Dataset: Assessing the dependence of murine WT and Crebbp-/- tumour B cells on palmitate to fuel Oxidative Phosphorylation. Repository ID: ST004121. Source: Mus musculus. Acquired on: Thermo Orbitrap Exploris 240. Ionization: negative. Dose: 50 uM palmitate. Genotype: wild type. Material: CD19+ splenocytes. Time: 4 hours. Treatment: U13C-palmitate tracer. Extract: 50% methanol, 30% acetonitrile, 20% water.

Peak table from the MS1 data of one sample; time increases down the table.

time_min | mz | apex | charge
8.87 | 328.925 | 6.4e4 | -
8.87 | 118.051 | 5.3e4 | -
8.87 | 292.016 | 3.4e4 | -
8.89 | 162.960 | 1.0e5 | -
8.89 | 272.019 | 1.0e5 | -
8.89 | 122.968 | 9.5e4 | -
8.89 | 261.016 | 8.3e4 | -
8.89 | 290.029 | 7.8e4 | -
8.89 | 166.057 | 5.6e4 | -
8.89 | 220.936 | 4.6e4 | -
8.89 | 166.957 | 4.4e4 | -
8.89 | 140.978 | 3.9e4 | -
8.89 | 307.166 | 3.7e4 | -
8.90 | 206.047 | 3.3e5 | -
8.90 | 239.034 | 2.5e5 | -
8.90 | 180.958 | 5.1e4 | -
8.90 | 268.071 | 5.0e4 | -
8.90 | 204.913 | 4.3e4 | -
8.90 | 167.054 | 3.2e4 | -
8.92 | 90.971 | 2.5e5 | -
8.92 | 580.258 | 1.3e5 | 1
8.92 | 117.929 | 1.1e5 | -
8.92 | 114.934 | 5.8e4 | -
8.92 | 193.035 | 5.3e4 | -
8.92 | 74.994 | 5.2e4 | -
8.94 | 156.943 | 8.5e4 | -
8.95 | 448.004 | 2.4e5 | 1
8.95 | 469.986 | 5.6e4 | -
8.95 | 659.092 | 5.4e4 | -
8.95 | 637.110 | 5.2e4 | -
8.98 | 179.056 | 5.1e5 | 1
8.98 | 101.024 | 4.1e5 | -
8.98 | 147.021 | 3.7e5 | -
8.98 | 146.018 | 2.1e5 | -
8.98 | 148.024 | 1.6e5 | -
8.98 | 149.028 | 1.2e5 | -
8.98 | 102.028 | 1.2e5 | -
8.98 | 267.958 | 7.2e4 | -
8.98 | 351.037 | 6.2e4 | -
8.98 | 150.031 | 4.7e4 | -
8.98 | 164.035 | 4.2e4 | -
8.98 | 257.982 | 3.7e4 | -
8.98 | 611.005 | 3.5e4 | -
8.98 | 245.103 | 3.4e4 | -
8.98 | 279.964 | 3.4e4 | -
8.98 | 94.982 | 3.4e4 | -
9.00 | 78.959 | 6.4e5 | -
9.00 | 329.055 | 1.6e5 | -
9.00 | 589.023 | 1.0e5 | -
9.00 | 235.962 | 8.0e4 | -
9.00 | 103.031 | 7.5e4 | -
9.00 | 179.992 | 6.0e4 | -
9.00 | 104.034 | 5.8e4 | -
9.00 | 402.972 | 5.3e4 | -
9.00 | 177.040 | 4.8e4 | -
9.00 | 562.187 | 3.7e4 | -
9.00 | 217.960 | 3.7e4 | -
9.00 | 444.199 | 3.3e4 | -
9.00 | 301.934 | 3.2e4 | -
9.01 | 194.997 | 2.2e5 | -
9.01 | 201.986 | 1.8e5 | -
9.01 | 361.007 | 8.9e4 | -
9.01 | 399.940 | 7.8e4 | -
9.01 | 103.004 | 6.4e4 | -
9.01 | 346.977 | 6.2e4 | -
9.01 | 321.963 | 6.0e4 | -
9.01 | 536.082 | 5.9e4 | -
9.01 | 233.078 | 5.5e4 | -
9.01 | 239.971 | 5.0e4 | -
9.01 | 567.041 | 4.5e4 | -
9.01 | 223.994 | 4.5e4 | -
9.01 | 253.050 | 4.5e4 | -
9.01 | 429.077 | 3.4e4 | -
9.01 | 261.996 | 3.4e4 | -
9.03 | 466.014 | 1.6e5 | -
9.03 | 514.101 | 1.5e5 | -
9.03 | 492.119 | 1.5e5 | -
9.03 | 324.995 | 1.0e5 | -
9.03 | 195.969 | 9.9e4 | -
9.03 | 607.033 | 8.6e4 | -
9.03 | 380.990 | 7.8e4 | -
9.03 | 633.138 | 7.1e4 | -
9.03 | 347.040 | 7.1e4 | -
9.03 | 459.997 | 6.2e4 | -
9.03 | 340.960 | 5.0e4 | -
9.03 | 485.988 | 4.9e4 | -
9.03 | 263.942 | 4.9e4 | -
9.03 | 466.002 | 4.1e4 | -
9.03 | 730.043 | 4.1e4 | -
9.03 | 481.978 | 3.9e4 | -
9.03 | 487.996 | 3.8e4 | -
9.04 | 444.032 | 4.6e5 | -
9.04 | 340.998 | 2.9e5 | -
9.04 | 161.994 | 2.2e5 | -
9.04 | 391.954 | 2.2e5 | -
9.04 | 313.977 | 1.8e5 | -
9.04 | 373.944 | 1.7e5 | -
9.04 | 422.050 | 1.6e5 | -
9.04 | 585.051 | 1.3e5 | -
9.04 | 318.978 | 1.0e5 | -
9.04 | 320.075 | 9.7e4 | -
9.04 | 503.999 | 8.4e4 | -
9.04 | 655.120 | 8.1e4 | -
9.04 | 464.006 | 6.8e4 | -
9.04 | 281.953 | 6.3e4 | -
9.04 | 180.004 | 6.3e4 | -
9.04 | 297.963 | 6.1e4 | -
9.04 | 373.081 | 5.8e4 | -
9.04 | 318.987 | 5.6e4 | -
9.04 | 241.960 | 5.4e4 | -
9.04 | 708.061 | 5.3e4 | -
9.04 | 218.989 | 5.3e4 | -
9.04 | 444.971 | 4.0e4 | -
9.04 | 133.014 | 3.5e4 | -
9.04 | 198.077 | 3.2e4 | -
9.06 | 400.990 | 2.6e5 | -
9.06 | 219.978 | 1.8e5 | -
9.06 | 422.972 | 7.6e4 | -
9.06 | 420.964 | 5.4e4 | -
9.06 | 88.988 | 3.7e4 | -
9.08 | 116.929 | 5.9e5 | -
9.08 | 252.924 | 4.7e5 | -
9.08 | 259.971 | 3.9e5 | -
9.08 | 297.956 | 3.1e5 | -
9.08 | 379.008 | 1.2e5 | -
9.08 | 333.059 | 1.1e5 | -
9.08 | 449.076 | 9.4e4 | -
9.08 | 471.058 | 5.8e4 | -
9.08 | 238.910 | 4.9e4 | -
9.08 | 198.992 | 4.0e4 | -
9.08 | 204.051 | 3.9e4 | -
9.08 | 118.918 | 3.2e4 | -
9.09 | 335.966 | 3.0e5 | -
9.09 | 672.939 | 3.0e5 | -
9.09 | 523.999 | 2.6e5 | -
9.09 | 314.880 | 2.5e5 | -
9.09 | 455.924 | 2.3e5 | -
9.09 | 96.960 | 2.0e5 | -
9.09 | 394.846 | 1.6e5 | -
9.11 | 433.942 | 5.4e5 | -
9.11 | 555.865 | 2.0e5 | -
9.11 | 653.842 | 1.7e5 | -
9.11 | 621.976 | 8.6e4 | -
9.12 | 629.896 | 5.9e5 | -
9.12 | 135.093 | 5.0e5 | -
9.12 | 98.974 | 4.7e5 | -
9.12 | 727.873 | 4.1e5 | -
9.12 | 825.850 | 2.5e5 | -
9.12 | 96.955 | 6.3e4 | -
9.14 | 804.329 | 1.8e5 | -
9.14 | 514.819 | 1.7e5 | -
9.14 | 853.318 | 9.9e4 | -
9.14 | 755.340 | 9.5e4 | -
9.14 | 165.021 | 6.2e4 | -
9.14 | 194.958 | 5.4e4 | -
9.15 | 91.022 | 5.3e5 | -
9.15 | 178.884 | 2.8e5 | -
9.15 | 176.940 | 2.8e5 | -
9.15 | 693.344 | 1.4e5 | -
9.15 | 588.858 | 1.3e5 | -
9.15 | 165.058 | 1.0e5 | -
9.15 | 176.944 | 7.8e4 | -
9.15 | 198.893 | 7.4e4 | -
9.15 | 82.961 | 7.4e4 | -
9.15 | 202.932 | 5.7e4 | -
9.15 | 322.045 | 4.8e4 | -
9.15 | 224.028 | 4.7e4 | -
9.15 | 125.024 | 4.5e4 | -
9.15 | 176.968 | 4.1e4 | -
9.17 | 880.785 | 4.8e5 | -
9.17 | 216.928 | 3.8e5 | -
9.17 | 73.231 | 1.0e5 | -
9.17 | 226.930 | 1.0e5 | -
9.17 | 790.375 | 8.8e4 | -
9.17 | 309.061 | 8.6e4 | -
9.17 | 336.884 | 6.3e4 | -
9.17 | 839.363 | 6.1e4 | -
9.17 | 344.978 | 4.1e4 | -
9.18 | 73.030 | 5.1e5 | -
9.18 | 398.886 | 2.3e5 | -
9.18 | 889.298 | 1.9e5 | -
9.18 | 514.827 | 1.9e5 | -
9.18 | 199.000 | 1.5e5 | -
9.18 | 686.835 | 1.1e5 | -
9.18 | 270.995 | 1.1e5 | -
9.18 | 132.946 | 1.1e5 | -
9.18 | 612.802 | 9.5e4 | -
9.18 | 397.890 | 8.5e4 | -
9.18 | 280.848 | 5.3e4 | -
9.18 | 133.052 | 4.4e4 | -
9.20 | 840.310 | 5.3e5 | 1
9.20 | 98.025 | 4.0e5 | -
9.20 | 742.333 | 3.9e5 | 1
9.20 | 96.972 | 3.7e5 | -
9.20 | 298.858 | 2.9e5 | -
9.20 | 316.869 | 2.6e5 | -
9.20 | 96.956 | 1.5e5 | -
9.20 | 634.745 | 1.4e5 | -
9.20 | 194.939 | 1.3e5 | -
9.20 | 831.796 | 8.0e4 | -
9.20 | 784.812 | 7.3e4 | -
9.20 | 142.051 | 7.2e4 | -
9.20 | 194.910 | 6.9e4 | -
9.20 | 741.386 | 6.6e4 | -
9.20 | 76.093 | 6.5e4 | -
9.20 | 140.977 | 6.1e4 | -
9.20 | 175.947 | 4.9e4 | -
9.20 | 645.737 | 4.8e4 | -
9.20 | 412.891 | 3.6e4 | -
9.21 | 135.093 | 5.4e5 | -
9.21 | 194.942 | 3.6e5 | -
9.21 | 805.772 | 9.6e4 | -
9.21 | 495.867 | 8.2e4 | -
9.21 | 194.956 | 7.9e4 | -
9.21 | 99.009 | 7.7e4 | -
9.21 | 820.756 | 5.1e4 | -
9.21 | 78.949 | 4.5e4 | -
9.23 | 496.863 | 2.8e5 | -
9.23 | 301.006 | 1.1e5 | -
9.23 | 416.843 | 9.1e4 | -
9.23 | 298.047 | 6.6e4 | -
9.23 | 126.056 | 4.5e4 | -
9.23 | 608.824 | 3.8e4 | -
9.23 | 716.762 | 3.7e4 | -
9.25 | 135.021 | 2.2e5 | -
9.25 | 732.722 | 1.4e5 | -
9.25 | 708.776 | 1.2e5 | -
9.25 | 852.283 | 8.1e4 | -
9.25 | 292.907 | 4.8e4 | -
9.25 | 92.022 | 4.8e4 | -
9.25 | 594.840 | 3.9e4 | -
9.26 | 197.895 | 4.8e5 | -
9.26 | 178.884 | 4.7e5 | -
9.26 | 806.754 | 2.2e5 | -
9.26 | 194.901 | 2.0e5 | -
9.26 | 198.893 | 1.4e5 | -
9.26 | 185.112 | 4.8e4 | -
9.28 | 91.022 | 5.4e5 | -
9.28 | 73.030 | 5.2e5 | -
9.28 | 134.018 | 4.5e5 | -
9.28 | 178.940 | 3.1e5 | -
9.28 | 74.025 | 1.7e5 | -
9.28 | 793.798 | 1.1e5 | -
9.28 | 842.787 | 7.2e4 | -
9.28 | 825.850 | 4.7e4 | -
9.28 | 239.060 | 4.5e4 | -
9.28 | 259.023 | 4.1e4 | -
9.28 | 286.010 | 3.8e4 | -
9.28 | 734.773 | 3.3e4 | -
9.29 | 706.814 | 3.2e5 | -
9.29 | 797.942 | 8.8e4 | -
9.29 | 722.777 | 8.5e4 | -
9.29 | 171.103 | 6.8e4 | -
9.29 | 554.779 | 5.9e4 | -
9.29 | 141.056 | 4.0e4 | -
9.29 | 744.811 | 3.6e4 | -
9.31 | 804.791 | 1.8e5 | -
9.31 | 526.834 | 5.1e4 | -
9.31 | 297.244 | 3.9e4 | -
9.31 | 895.919 | 3.9e4 | -
9.31 | 287.008 | 3.8e4 | -
9.31 | 682.753 | 3.5e4 | -
9.31 | 636.796 | 3.5e4 | -
9.31 | 853.779 | 3.4e4 | -
9.31 | 512.798 | 3.4e4 | -
9.32 | 136.024 | 6.4e5 | -
9.32 | 137.028 | 2.1e5 | -
9.32 | 116.007 | 7.7e4 | -
9.32 | 96.983 | 7.1e4 | -
9.32 | 756.783 | 6.3e4 | -
9.32 | 118.014 | 4.9e4 | -
9.34 | 768.756 | 1.0e5 | -
9.34 | 117.010 | 7.4e4 | -
9.34 | 816.762 | 6.1e4 | -
9.34 | 102.020 | 5.9e4 | -
9.34 | 137.036 | 3.3e4 | -
9.34 | 118.041 | 3.3e4 | -
9.35 | 135.093 | 5.4e5 | -
9.35 | 608.836 | 5.0e5 | -
9.35 | 652.756 | 1.8e5 | -
9.35 | 428.856 | 1.2e5 | -
9.35 | 230.991 | 8.1e4 | -
9.35 | 538.819 | 5.4e4 | -
9.35 | 719.767 | 4.4e4 | -
9.35 | 179.056 | 4.1e4 | -
9.35 | 235.170 | 3.9e4 | -
9.35 | 691.758 | 3.9e4 | -
9.35 | 775.758 | 3.6e4 | -
9.37 | 445.053 | 2.3e5 | 1
9.37 | 681.770 | 7.0e4 | -
9.37 | 817.745 | 6.3e4 | -
9.37 | 749.855 | 4.2e4 | -
9.37 | 99.028 | 3.5e4 | -
9.37 | 802.348 | 3.5e4 | -
9.38 | 75.009 | 2.8e5 | -
9.38 | 699.965 | 1.1e5 | -
9.38 | 826.773 | 5.5e4 | -
9.38 | 731.741 | 4.4e4 | -
9.38 | 224.028 | 4.3e4 | -
9.38 | 316.910 | 3.7e4 | -
9.40 | 135.030 | 4.1e5 | -
9.40 | 624.800 | 2.1e5 | -
9.40 | 755.801 | 5.7e4 | -
9.40 | 651.878 | 4.3e4 | -
9.40 | 714.797 | 3.7e4 | -
9.41 | 601.988 | 3.7e5 | -
9.41 | 828.735 | 1.2e5 | -
9.41 | 728.796 | 1.1e5 | -
9.41 | 750.733 | 9.9e4 | -
9.41 | 629.135 | 7.1e4 | -
9.41 | 168.991 | 5.2e4 | -
9.41 | 620.809 | 5.1e4 | -
9.41 | 642.770 | 4.5e4 | -
9.41 | 214.135 | 4.3e4 | -
9.41 | 657.825 | 4.1e4 | -
9.41 | 653.757 | 3.6e4 | -
9.43 | 504.011 | 4.4e5 | 1
9.43 | 140.025 | 1.8e5 | -
9.43 | 194.901 | 1.5e5 | -
9.43 | 718.786 | 9.6e4 | -
9.43 | 669.797 | 7.7e4 | -
9.43 | 414.886 | 6.3e4 | -
9.43 | 677.781 | 5.1e4 | -
9.43 | 157.087 | 4.8e4 | -
9.43 | 512.863 | 4.6e4 | -
9.43 | 181.014 | 4.2e4 | -
9.43 | 556.830 | 3.8e4 | -
9.43 | 780.729 | 3.5e4 | -
9.43 | 821.888 | 3.5e4 | -
9.45 | 510.847 | 1.5e5 | -
9.45 | 402.968 | 3.8e4 | -
9.45 | 457.857 | 3.4e4 | -
9.46 | 207.015 | 6.4e5 | 1
9.46 | 158.925 | 3.0e5 | -
9.46 | 767.774 | 7.7e4 | -
9.46 | 726.770 | 5.0e4 | -
9.46 | 259.022 | 5.0e4 | -
9.46 | 312.977 | 3.9e4 | -
9.48 | 135.030 | 6.4e5 | -
9.48 | 730.759 | 1.5e5 | -
9.48 | 779.747 | 8.3e4 | -
9.48 | 628.792 | 6.0e4 | -
9.48 | 668.815 | 5.8e4 | -
9.48 | 643.944 | 5.1e4 | -
9.48 | 288.997 | 4.4e4 | -
9.48 | 579.803 | 4.0e4 | -
9.48 | 227.093 | 3.8e4 | -
9.48 | 297.153 | 3.5e4 | -
9.48 | 842.737 | 3.4e4 | -
9.48 | 790.737 | 3.3e4 | -
9.49 | 304.992 | 1.1e5 | -
9.49 | 819.925 | 7.5e4 | -
9.49 | 136.991 | 7.5e4 | -
9.49 | 646.782 | 5.3e4 | -
9.49 | 813.339 | 4.1e4 | -
9.49 | 182.997 | 3.9e4 | -
9.51 | 436.828 | 9.8e4 | -
9.51 | 152.986 | 7.6e4 | -
9.51 | 307.007 | 4.1e4 | -
9.51 | 850.717 | 3.8e4 | -
9.51 | 426.914 | 3.8e4 | -
9.51 | 639.783 | 3.7e4 | -
9.51 | 741.749 | 3.5e4 | -
9.52 | 632.782 | 2.9e5 | -
9.52 | 598.786 | 4.0e4 | -
9.52 | 133.077 | 3.5e4 | -
9.52 | 226.108 | 3.3e4 | -
9.54 | 631.799 | 4.4e4 | -
9.54 | 301.023 | 3.9e4 | -
9.55 | 534.805 | 3.6e5 | -
9.55 | 630.818 | 2.1e5 | -
9.55 | 296.895 | 5.0e4 | -
9.55 | 633.764 | 4.6e4 | -
9.55 | 593.780 | 3.6e4 | -
9.57 | 526.823 | 1.3e5 | -
9.57 | 458.853 | 1.1e5 | -
9.57 | 423.161 | 6.6e4 | -
9.57 | 729.776 | 4.5e4 | -
9.57 | 782.984 | 3.7e4 | -
9.57 | 750.777 | 3.6e4 | -
9.57 | 172.000 | 3.5e4 | -
9.57 | 201.123 | 3.4e4 | -
9.57 | 294.872 | 3.2e4 | -
9.59 | 532.841 | 2.4e5 | -
9.59 | 412.870 | 1.7e5 | -
9.59 | 572.790 | 1.3e5 | -
9.59 | 663.025 | 6.0e4 | -
9.59 | 744.760 | 5.3e4 | -
9.59 | 652.801 | 4.9e4 | -
9.59 | 602.992 | 4.3e4 | -
9.59 | 282.020 | 3.5e4 | -
9.60 | 135.093 | 5.1e5 | -
9.60 | 432.856 | 3.0e5 | -
9.60 | 680.788 | 5.4e4 | -
9.60 | 552.803 | 4.4e4 | -
9.60 | 568.780 | 4.2e4 | -
9.60 | 674.738 | 4.0e4 | -
9.60 | 437.177 | 3.7e4 | -
9.60 | 225.999 | 3.7e4 | -
9.62 | 474.813 | 1.5e5 | -
